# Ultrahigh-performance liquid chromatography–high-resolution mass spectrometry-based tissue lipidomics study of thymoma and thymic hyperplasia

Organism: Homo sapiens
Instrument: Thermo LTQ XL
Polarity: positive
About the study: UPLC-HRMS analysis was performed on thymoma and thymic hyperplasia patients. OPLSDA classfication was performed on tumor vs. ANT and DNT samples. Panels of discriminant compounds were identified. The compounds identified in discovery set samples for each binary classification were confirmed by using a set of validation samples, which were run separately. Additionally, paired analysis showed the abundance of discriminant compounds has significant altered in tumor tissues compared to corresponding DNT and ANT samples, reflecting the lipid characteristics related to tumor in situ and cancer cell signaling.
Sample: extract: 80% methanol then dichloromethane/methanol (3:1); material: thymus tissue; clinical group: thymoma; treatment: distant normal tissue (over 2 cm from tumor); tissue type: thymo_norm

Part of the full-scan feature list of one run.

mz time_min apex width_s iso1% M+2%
103.429 17.52 4.9e4 9 - -
103.541 17.52 3.0e4 7 23 -
935.799 17.52 1.2e4 9 84 30
904.985 17.52 4.1e3 5 - -
103.653 17.53 7.9e4 6 - -
103.764 17.53 4.3e4 7 - -
955.838 17.53 9.0e3 5 - -
198.709 17.53 8.6e3 8 - -
879.847 17.53 7.8e3 10 - -
951.772 17.53 6.9e3 7 70 -
876.776 17.53 4.3e3 6 - -
883.770 17.55 4.8e4 8 60 16
925.758 17.55 2.6e4 8 58 24
100.873 17.55 2.0e4 7 - -
226.211 17.55 8.0e3 7 - -
948.854 17.55 6.4e3 9 54 -
988.924 17.55 5.4e3 8 61 -
879.756 17.55 5.0e3 8 - -
226.461 17.55 4.7e3 7 - -
219.707 17.55 4.6e3 6 - -
899.743 17.57 1.2e4 7 69 28
948.861 17.57 5.6e3 10 61 -
932.802 17.57 4.9e3 5 - -
315.362 17.57 4.0e3 12 - -
860.804 17.58 2.2e4 6 35 -
857.753 17.58 1.1e4 8 68 -
502.291 17.58 7.5e3 5 - -
835.792 17.58 6.9e3 7 - -
878.735 17.58 5.3e3 11 - -
618.103 17.58 5.0e3 9 - -
861.807 17.60 9.8e3 8 - -
965.786 17.60 4.6e3 16 - -
822.788 17.60 3.9e3 16 - -
922.842 17.60 3.7e3 6 - -
736.541 17.60 3.6e3 10 - -
196.823 17.61 1.3e4 12 - -
116.143 17.63 6.9e4 23 - -
786.766 17.63 1.5e4 8 63 -
924.798 17.63 7.3e3 12 - -
478.291 17.65 8.1e3 6 - -
760.752 17.65 7.9e3 8 50 -
888.834 17.65 6.5e3 11 65 -
876.779 17.65 6.1e3 12 - -
892.830 17.66 7.1e4 7 51 20
862.819 17.66 1.1e4 8 65 -
836.803 17.66 9.1e3 9 55 -
728.555 17.66 4.5e3 7 - -
918.845 17.68 3.7e4 9 65 -
866.815 17.68 3.1e4 10 56 -
946.876 17.68 1.6e4 12 59 30
137.045 17.70 6.5e4 41 - -
878.795 17.70 3.7e3 6 - -
196.825 17.71 1.0e4 10 - -
806.792 17.73 7.8e3 6 72 -
960.892 17.78 6.1e4 7 58 17
958.876 17.78 3.8e4 8 64 -
986.908 17.78 1.1e4 8 76 26
103.653 17.78 1.1e4 5 27 -
937.815 17.78 7.2e3 7 69 -
151.096 17.78 6.0e3 31 - -
916.901 17.78 4.0e3 6 - -
927.773 17.80 5.4e3 6 80 -
100.762 17.81 4.0e4 6 - -
911.800 17.81 2.3e4 6 46 11
100.874 17.81 2.0e4 6 - -
103.877 17.81 1.0e4 5 - -
100.986 17.81 3.9e3 6 - -
885.783 17.83 1.2e4 6 - -
113.106 17.83 5.8e3 20 - -
116.143 17.88 7.5e4 18 - -
814.797 17.88 4.6e3 5 - -
